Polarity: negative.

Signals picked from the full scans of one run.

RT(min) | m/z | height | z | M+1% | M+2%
8.43 | 137.007 | 1.6e1 | - | - | -
8.45 | 244.859 | 1.0e1 | - | - | -
8.45 | 216.834 | 6.1e0 | - | - | -
8.47 | 401.814 | 8.1e0 | - | - | -
8.49 | 270.863 | 1.3e1 | - | - | -
8.50 | 145.897 | 1.3e1 | - | - | -
8.54 | 200.892 | 2.5e1 | - | - | -
8.54 | 597.257 | 2.2e1 | - | - | -
8.54 | 260.810 | 7.1e0 | - | - | -
8.57 | 248.946 | 8.1e0 | - | - | -
8.60 | 248.859 | 8.1e0 | - | - | -
8.60 | 245.815 | 6.1e0 | - | - | -
8.62 | 122.972 | 2.5e1 | - | - | -
8.62 | 114.933 | 6.1e0 | - | - | -
8.62 | 308.788 | 6.1e0 | - | - | -
8.64 | 143.898 | 2.1e1 | - | - | -
8.64 | 146.938 | 1.4e1 | - | - | -
8.64 | 240.870 | 1.0e1 | - | - | -
8.64 | 175.881 | 7.1e0 | - | - | -
8.64 | 112.983 | 6.1e0 | - | - | -
8.66 | 134.894 | 7.1e0 | - | - | -
8.67 | 244.858 | 1.0e1 | - | - | -
8.67 | 301.781 | 4.5e0 | - | - | -
8.67 | 301.824 | 3.0e0 | - | - | -
8.71 | 145.899 | 1.1e1 | - | - | -
8.71 | 101.969 | 6.5e0 | - | - | -
8.72 | 104.928 | 4.1e0 | - | - | -
8.72 | 187.942 | 3.0e0 | - | - | -
8.74 | 118.928 | 8.1e0 | - | - | -
8.74 | 214.826 | 4.1e0 | - | - | -
8.76 | 140.902 | 1.4e1 | - | - | -
8.76 | 259.819 | 6.1e0 | - | - | -
8.76 | 123.902 | 4.1e0 | - | - | -
8.76 | 190.927 | 3.0e0 | - | - | -
8.76 | 134.899 | 3.0e0 | - | - | -
8.77 | 260.824 | 8.8e0 | - | - | -
8.77 | 103.927 | 3.0e0 | - | - | -
8.79 | 190.888 | 1.1e1 | - | - | -
8.79 | 239.817 | 4.1e0 | - | - | -
8.81 | 117.929 | 1.4e1 | - | - | -
8.88 | 248.939 | 1.5e1 | - | - | -
8.88 | 114.936 | 9.1e0 | - | - | -
8.89 | 158.892 | 2.4e1 | - | - | -
8.89 | 174.865 | 1.7e1 | - | - | -
8.89 | 250.943 | 1.2e1 | - | - | -
8.89 | 187.889 | 6.1e0 | - | - | -
8.91 | 302.779 | 7.9e0 | - | - | -
8.91 | 169.875 | 4.1e0 | - | - | -
8.93 | 259.822 | 1.0e1 | - | - | -
8.93 | 154.948 | 7.1e0 | - | - | -
8.93 | 342.845 | 5.1e0 | - | - | -
8.94 | 178.841 | 1.4e1 | - | - | -
8.94 | 148.903 | 1.2e1 | - | - | -
8.96 | 260.823 | 1.5e1 | - | - | -
8.96 | 215.167 | 8.1e0 | - | - | -
8.98 | 531.087 | 1.7e1 | - | - | -
8.98 | 117.927 | 1.4e1 | - | - | -
8.98 | 166.885 | 7.1e0 | - | - | -
8.98 | 112.984 | 6.4e0 | - | - | -
8.98 | 103.923 | 6.1e0 | - | - | -
9.00 | 301.792 | 5.3e0 | - | - | -
9.00 | 218.830 | 4.1e0 | - | - | -
9.03 | 243.853 | 8.1e0 | - | - | -
9.03 | 199.852 | 4.1e0 | - | - | -
9.05 | 142.891 | 1.6e1 | - | - | -
9.06 | 262.825 | 1.2e1 | - | - | -
9.06 | 102.953 | 1.1e1 | - | - | -
9.06 | 245.810 | 5.1e0 | - | - | -
9.08 | 637.030 | 1.2e1 | - | - | -
9.08 | 101.968 | 9.1e0 | - | - | -
9.08 | 368.973 | 9.1e0 | - | - | -
9.08 | 308.775 | 8.1e0 | - | - | -
9.11 | 112.986 | 8.1e0 | - | - | -
9.11 | 526.077 | 8.1e0 | - | - | -
9.11 | 114.936 | 6.1e0 | - | - | -
9.11 | 429.804 | 6.1e0 | - | - | -
9.13 | 187.884 | 8.1e0 | - | - | -
9.15 | 531.080 | 1.6e1 | - | - | -
9.15 | 174.866 | 1.6e1 | - | - | -
9.15 | 134.893 | 1.3e1 | - | - | -
9.15 | 678.026 | 8.0e0 | - | - | -
9.15 | 187.890 | 4.1e0 | - | - | -
9.17 | 140.898 | 1.6e1 | - | - | -
9.17 | 635.030 | 1.2e1 | - | - | -
9.17 | 180.862 | 4.3e0 | - | - | -
9.18 | 316.755 | 4.5e0 | - | - | -
9.20 | 214.827 | 5.1e0 | - | - | -
9.22 | 146.935 | 1.7e1 | - | - | -
9.22 | 318.752 | 9.1e0 | - | - | -
9.22 | 256.830 | 6.8e0 | - | - | -
9.25 | 250.945 | 1.2e1 | - | - | -
9.25 | 114.932 | 6.1e0 | - | - | -
9.27 | 102.944 | 1.0e1 | - | - | -
9.28 | 146.896 | 2.4e1 | - | - | -
9.28 | 190.886 | 9.6e0 | - | - | -
9.28 | 134.895 | 5.1e0 | - | - | -
9.32 | 148.899 | 1.3e1 | - | - | -
9.32 | 401.809 | 1.2e1 | - | - | -
9.32 | 368.985 | 9.1e0 | - | - | -
9.32 | 166.891 | 6.1e0 | - | - | -
9.34 | 143.897 | 2.4e1 | - | - | -
9.34 | 123.970 | 5.1e0 | - | - | -
9.35 | 174.866 | 1.9e1 | - | - | -
9.35 | 188.883 | 9.1e0 | - | - | -
9.35 | 248.935 | 8.1e0 | - | - | -
9.39 | 308.782 | 8.1e0 | - | - | -
9.39 | 243.810 | 5.5e0 | - | - | -
9.40 | 145.899 | 1.3e1 | - | - | -
9.40 | 123.906 | 4.1e0 | - | - | -
9.42 | 101.968 | 8.8e0 | - | - | -
9.44 | 202.894 | 1.0e1 | - | - | -
9.45 | 246.856 | 1.2e1 | - | - | -
9.49 | 143.901 | 1.7e1 | - | - | -
9.51 | 112.987 | 1.1e1 | - | - | -
9.51 | 290.780 | 5.1e0 | - | - | -
9.52 | 201.897 | 8.1e0 | - | - | -
9.54 | 144.893 | 1.7e1 | - | - | -
9.54 | 180.845 | 1.4e1 | - | - | -
9.54 | 190.892 | 1.1e1 | - | - | -
9.54 | 104.930 | 5.1e0 | - | - | -
9.56 | 100.932 | 1.8e1 | - | - | -
9.56 | 101.969 | 9.1e0 | - | - | -
9.56 | 102.934 | 7.5e0 | - | - | -
9.57 | 146.933 | 1.2e1 | - | - | -
9.57 | 114.932 | 8.1e0 | - | - | -
9.59 | 140.902 | 1.3e1 | - | - | -
9.59 | 243.815 | 7.1e0 | - | - | -
9.61 | 117.925 | 1.3e1 | - | - | -
9.61 | 240.869 | 1.0e1 | - | - | -
9.61 | 307.785 | 6.1e0 | - | - | -
9.62 | 248.939 | 1.1e1 | - | - | -
9.62 | 118.930 | 7.8e0 | - | - | -
9.64 | 168.992 | 6.1e0 | - | - | -
9.64 | 172.954 | 4.1e0 | - | - | -
9.66 | 146.899 | 2.4e1 | - | - | -
9.69 | 146.938 | 1.1e1 | - | - | -
9.73 | 148.902 | 9.1e0 | - | - | -
9.73 | 198.883 | 2.8e0 | - | - | -
9.74 | 102.935 | 8.1e0 | - | - | -
9.74 | 188.882 | 8.1e0 | - | - | -
9.74 | 123.968 | 3.0e0 | - | - | -
9.76 | 117.929 | 2.2e1 | - | - | -
9.76 | 101.970 | 9.1e0 | - | - | -
9.76 | 246.937 | 8.1e0 | - | - | -
9.78 | 144.894 | 1.7e1 | - | - | -
9.78 | 118.928 | 1.6e1 | - | - | -
9.78 | 134.893 | 1.0e1 | - | - | -
9.78 | 429.807 | 4.1e0 | - | - | -
9.79 | 242.866 | 8.1e0 | - | - | -
9.79 | 145.894 | 6.1e0 | - | - | -
9.83 | 174.864 | 2.0e1 | - | - | -
9.83 | 154.946 | 5.1e0 | - | - | -
9.85 | 100.934 | 1.9e1 | - | - | -
9.85 | 302.789 | 1.0e1 | - | - | -
9.85 | 112.988 | 7.1e0 | - | - | -
9.85 | 186.891 | 4.6e0 | - | - | -
9.86 | 143.898 | 1.1e1 | - | - | -
9.86 | 243.861 | 6.4e0 | - | - | -
9.90 | 176.848 | 1.1e1 | - | - | -
9.90 | 184.894 | 7.7e0 | - | - | -
9.90 | 229.184 | 6.1e0 | - | - | -
9.90 | 192.891 | 5.1e0 | - | - | -
9.91 | 158.893 | 2.1e1 | - | - | -
9.91 | 496.740 | 5.1e0 | - | - | -
9.93 | 301.780 | 4.1e0 | - | - | -
9.95 | 198.899 | 7.1e0 | - | - | -
9.96 | 146.939 | 9.1e0 | - | - | -
9.98 | 148.906 | 1.0e1 | - | - | -
9.98 | 260.816 | 9.1e0 | - | - | -
9.98 | 112.988 | 9.1e0 | - | - | -
9.98 | 182.862 | 7.1e0 | - | - | -
9.98 | 114.931 | 6.1e0 | - | - | -
10.00 | 304.782 | 1.0e1 | - | - | -
10.03 | 221.845 | 5.9e0 | - | - | -
10.05 | 145.903 | 1.2e1 | - | - | -
10.07 | 146.897 | 2.1e1 | - | - | -
10.08 | 103.923 | 8.1e0 | - | - | -
10.13 | 174.891 | 5.5e0 | - | - | -
10.13 | 184.898 | 5.1e0 | - | - | -
10.15 | 102.946 | 1.9e1 | - | - | -
10.15 | 178.844 | 1.2e1 | - | - | -
10.19 | 143.897 | 1.4e1 | - | - | -
10.19 | 264.816 | 6.1e0 | - | - | -
10.19 | 138.890 | 4.1e0 | - | - | -
10.20 | 140.904 | 1.6e1 | - | - | -
10.22 | 164.893 | 2.3e1 | - | - | -
10.22 | 184.893 | 5.1e0 | - | - | -
10.24 | 146.900 | 2.0e1 | - | - | -
10.24 | 202.893 | 9.1e0 | - | - | -
10.24 | 125.931 | 6.1e0 | - | - | -
10.27 | 143.901 | 1.6e1 | - | - | -
10.27 | 154.948 | 4.1e0 | - | - | -
10.29 | 140.899 | 1.5e1 | - | - | -
10.30 | 174.865 | 2.2e1 | - | - | -
10.30 | 176.852 | 1.6e1 | - | - | -
10.30 | 134.896 | 9.2e0 | - | - | -
10.30 | 101.966 | 8.8e0 | - | - | -
10.32 | 146.897 | 2.3e1 | - | - | -
10.34 | 164.896 | 2.3e1 | - | - | -
10.34 | 190.883 | 1.1e1 | - | - | -
10.34 | 243.862 | 9.1e0 | - | - | -
10.34 | 259.818 | 8.7e0 | - | - | -
10.34 | 243.202 | 4.1e0 | - | - | -
10.36 | 249.153 | 1.2e1 | - | - | -
10.36 | 270.864 | 1.1e1 | - | - | -
10.36 | 246.854 | 7.1e0 | - | - | -
10.37 | 101.967 | 9.6e0 | - | - | -
10.39 | 137.009 | 1.1e1 | - | - | -
10.41 | 112.983 | 7.1e0 | - | - | -
10.41 | 340.854 | 5.1e0 | - | - | -
10.41 | 192.888 | 3.0e0 | - | - | -
10.42 | 118.927 | 9.0e0 | - | - | -
10.44 | 148.899 | 9.7e0 | - | - | -
10.53 | 145.898 | 1.0e1 | - | - | -
10.53 | 249.147 | 9.1e0 | - | - | -
10.53 | 259.818 | 6.7e0 | - | - | -
10.56 | 167.878 | 9.1e0 | - | - | -
10.56 | 169.872 | 6.7e0 | - | - | -
10.56 | 238.870 | 5.1e0 | - | - | -
10.58 | 178.844 | 1.4e1 | - | - | -
10.58 | 144.925 | 8.0e0 | - | - | -
10.58 | 198.901 | 6.1e0 | - | - | -
10.59 | 146.898 | 2.0e1 | - | - | -
10.59 | 176.862 | 1.6e1 | - | - | -
10.59 | 104.928 | 5.1e0 | - | - | -
10.59 | 217.865 | 5.1e0 | - | - | -
10.63 | 270.868 | 1.0e1 | - | - | -
10.65 | 100.932 | 2.2e1 | - | - | -
10.65 | 562.717 | 3.0e0 | - | - | -
10.65 | 123.898 | 3.0e0 | - | - | -
10.66 | 148.902 | 9.6e0 | - | - | -
10.66 | 339.202 | 7.1e0 | - | - | -
10.66 | 103.917 | 4.1e0 | - | - | -
10.68 | 102.934 | 1.3e1 | - | - | -
10.68 | 145.899 | 1.1e1 | - | - | -
10.68 | 305.776 | 5.9e0 | - | - | -
10.71 | 117.928 | 2.3e1 | - | - | -
10.71 | 161.894 | 2.3e1 | - | - | -
10.71 | 114.934 | 8.1e0 | - | - | -
10.71 | 101.967 | 5.9e0 | - | - | -
10.71 | 128.928 | 4.1e0 | - | - | -
10.73 | 144.921 | 7.2e0 | - | - | -
10.73 | 218.826 | 5.1e0 | - | - | -
10.75 | 174.862 | 1.5e1 | - | - | -
10.75 | 270.862 | 1.1e1 | - | - | -
10.78 | 158.895 | 2.0e1 | - | - | -
10.80 | 190.888 | 6.1e0 | - | - | -
10.82 | 180.841 | 1.3e1 | - | - | -
10.82 | 148.902 | 9.1e0 | - | - | -
10.83 | 308.791 | 4.1e0 | - | - | -
10.85 | 174.859 | 1.9e1 | - | - | -
10.85 | 101.965 | 6.1e0 | - | - | -
10.88 | 100.935 | 2.5e1 | - | - | -
10.88 | 401.806 | 6.1e0 | - | - | -
10.90 | 142.900 | 7.1e0 | - | - | -
10.92 | 220.828 | 4.1e0 | - | - | -
10.93 | 164.892 | 1.9e1 | - | - | -
10.93 | 146.899 | 1.8e1 | - | - | -
10.93 | 134.896 | 1.1e1 | - | - | -
10.99 | 164.895 | 2.3e1 | - | - | -
10.99 | 304.786 | 1.1e1 | - | - | -
10.99 | 202.893 | 1.0e1 | - | - | -
10.99 | 262.821 | 1.0e1 | - | - | -
11.04 | 159.891 | 2.4e1 | - | - | -
11.04 | 178.845 | 1.3e1 | - | - | -
11.05 | 137.009 | 1.0e1 | - | - | -
11.05 | 248.933 | 6.1e0 | - | - | -
11.05 | 113.926 | 6.0e0 | - | - | -
11.07 | 140.900 | 1.5e1 | - | - | -
11.07 | 265.145 | 1.3e1 | - | - | -
11.07 | 180.837 | 6.1e0 | - | - | -
11.07 | 245.820 | 6.1e0 | - | - | -
11.09 | 146.895 | 2.4e1 | - | - | -
11.09 | 174.863 | 1.7e1 | - | - | -
11.09 | 148.897 | 9.1e0 | - | - | -
11.12 | 144.894 | 2.3e1 | - | - | -
11.12 | 146.900 | 2.2e1 | - | - | -
11.12 | 143.901 | 1.5e1 | - | - | -
11.12 | 114.938 | 7.9e0 | - | - | -
11.14 | 142.882 | 1.8e1 | - | - | -
11.17 | 158.892 | 2.1e1 | - | - | -
11.17 | 140.902 | 1.0e1 | - | - | -
11.19 | 176.856 | 1.5e1 | - | - | -
11.19 | 262.821 | 1.2e1 | - | - | -
11.22 | 302.781 | 6.1e0 | - | - | -
11.26 | 101.937 | 5.1e0 | - | - | -
11.27 | 146.895 | 2.3e1 | - | - | -
11.27 | 112.985 | 1.1e1 | - | - | -
11.27 | 246.858 | 4.1e0 | - | - | -
11.31 | 123.903 | 4.1e0 | - | - | -
11.33 | 125.927 | 6.1e0 | - | - | -
11.34 | 156.897 | 2.0e1 | - | - | -
11.34 | 143.898 | 1.7e1 | - | - | -
11.39 | 142.889 | 1.6e1 | - | - | -
11.39 | 118.930 | 1.6e1 | - | - | -
11.39 | 270.858 | 1.1e1 | - | - | -
11.39 | 190.884 | 8.1e0 | - | - | -
11.39 | 256.822 | 7.1e0 | - | - | -
11.41 | 134.897 | 1.0e1 | - | - | -
11.41 | 297.154 | 6.1e0 | - | - | -
11.41 | 198.897 | 5.1e0 | - | - | -
11.41 | 105.917 | 4.1e0 | - | - | -
11.43 | 142.900 | 1.2e1 | - | - | -
11.43 | 496.733 | 5.1e0 | - | - | -
11.46 | 118.926 | 6.1e0 | - | - | -
11.46 | 242.910 | 3.0e0 | - | - | -
11.48 | 140.899 | 1.3e1 | - | - | -
11.53 | 199.853 | 1.1e1 | - | - | -
11.53 | 260.818 | 1.0e1 | - | - | -
11.53 | 339.204 | 4.1e0 | - | - | -
11.55 | 134.894 | 1.1e1 | - | - | -
11.55 | 344.865 | 9.1e0 | - | - | -
11.56 | 164.897 | 2.1e1 | - | - | -
11.56 | 271.230 | 5.1e0 | - | - | -
11.58 | 248.938 | 6.1e0 | - | - | -
11.58 | 177.857 | 6.1e0 | - | - | -
11.60 | 245.860 | 4.1e0 | - | - | -
11.61 | 114.934 | 8.1e0 | - | - | -
11.61 | 187.884 | 7.1e0 | - | - | -
11.63 | 142.884 | 1.4e1 | - | - | -
11.63 | 246.859 | 1.0e1 | - | - | -
11.63 | 144.924 | 7.3e0 | - | - | -
11.67 | 145.898 | 9.7e0 | - | - | -
11.67 | 136.894 | 7.1e0 | - | - | -
11.68 | 156.893 | 2.1e1 | - | - | -
11.68 | 144.882 | 1.4e1 | - | - | -
11.70 | 137.008 | 1.2e1 | - | - | -
11.72 | 202.892 | 1.2e1 | - | - | -
11.72 | 129.934 | 4.6e0 | - | - | -
11.73 | 158.894 | 2.3e1 | - | - | -
11.73 | 174.860 | 1.6e1 | - | - | -
11.73 | 270.864 | 1.0e1 | - | - | -
11.73 | 302.788 | 6.1e0 | - | - | -
11.75 | 164.893 | 2.2e1 | - | - | -
11.77 | 178.847 | 1.3e1 | - | - | -
11.77 | 113.925 | 3.0e0 | - | - | -
11.78 | 146.898 | 2.3e1 | - | - | -
11.78 | 485.288 | 2.0e1 | - | - | -
11.80 | 176.853 | 1.5e1 | - | - | -
11.84 | 169.876 | 9.8e0 | - | - | -
11.85 | 142.894 | 1.4e1 | - | - | -
11.85 | 202.895 | 1.0e1 | - | - | -
11.85 | 219.829 | 5.1e0 | - | - | -
11.89 | 127.928 | 3.0e0 | - | - | -
11.90 | 125.931 | 7.1e0 | - | - | -
11.94 | 134.892 | 1.2e1 | - | - | -
11.94 | 262.815 | 6.1e0 | - | - | -
11.95 | 161.892 | 2.5e1 | - | - | -
11.95 | 154.949 | 8.1e0 | - | - | -
11.95 | 199.851 | 7.7e0 | - | - | -
11.97 | 137.009 | 1.2e1 | - | - | -
11.97 | 102.952 | 9.2e0 | - | - | -
11.99 | 174.865 | 2.2e1 | - | - | -
12.02 | 129.931 | 7.1e0 | - | - | -
12.04 | 201.894 | 1.1e1 | - | - | -
12.04 | 145.902 | 8.1e0 | - | - | -
12.04 | 192.889 | 6.1e0 | - | - | -
12.07 | 260.821 | 1.1e1 | - | - | -
12.07 | 169.873 | 9.1e0 | - | - | -
12.09 | 184.892 | 5.1e0 | - | - | -
12.09 | 713.194 | 5.1e0 | - | - | -
12.09 | 103.924 | 3.0e0 | - | - | -
12.11 | 187.890 | 1.0e1 | - | - | -
12.12 | 159.892 | 2.5e1 | - | - | -
12.12 | 117.930 | 1.5e1 | - | - | -
12.12 | 142.892 | 1.5e1 | - | - | -
12.12 | 102.938 | 1.4e1 | - | - | -
12.12 | 136.892 | 1.1e1 | - | - | -
12.12 | 113.926 | 7.6e0 | - | - | -
12.14 | 178.843 | 1.3e1 | - | - | -
12.14 | 112.985 | 1.2e1 | - | - | -
12.14 | 114.935 | 9.1e0 | - | - | -
12.14 | 184.892 | 5.1e0 | - | - | -
12.16 | 156.893 | 1.6e1 | - | - | -
12.16 | 144.921 | 1.0e1 | - | - | -
12.16 | 190.885 | 6.1e0 | - | - | -
12.18 | 143.897 | 1.1e1 | - | - | -
12.18 | 265.154 | 9.1e0 | - | - | -
12.18 | 261.829 | 7.1e0 | - | - | -
12.19 | 154.948 | 5.1e0 | - | - | -
12.24 | 174.862 | 1.9e1 | - | - | -
12.24 | 486.285 | 7.1e0 | - | - | -
12.24 | 145.969 | 4.1e0 | - | - | -
12.28 | 101.970 | 8.1e0 | - | - | -
12.29 | 270.858 | 5.1e0 | - | - | -
12.29 | 103.922 | 4.1e0 | - | - | -
12.31 | 143.900 | 8.1e0 | - | - | -
12.33 | 174.866 | 2.0e1 | - | - | -
12.33 | 167.970 | 7.1e0 | - | - | -
12.35 | 158.897 | 1.7e1 | - | - | -
12.35 | 125.930 | 8.1e0 | - | - | -
12.36 | 146.900 | 1.7e1 | - | - | -
12.36 | 262.823 | 6.1e0 | - | - | -
12.36 | 628.660 | 5.1e0 | - | - | -
12.38 | 159.894 | 2.3e1 | - | - | -
12.40 | 199.851 | 6.1e0 | - | - | -
12.41 | 176.855 | 1.2e1 | - | - | -
12.41 | 103.924 | 4.1e0 | - | - | -
12.43 | 117.928 | 1.9e1 | - | - | -
12.45 | 161.894 | 1.9e1 | - | - | -
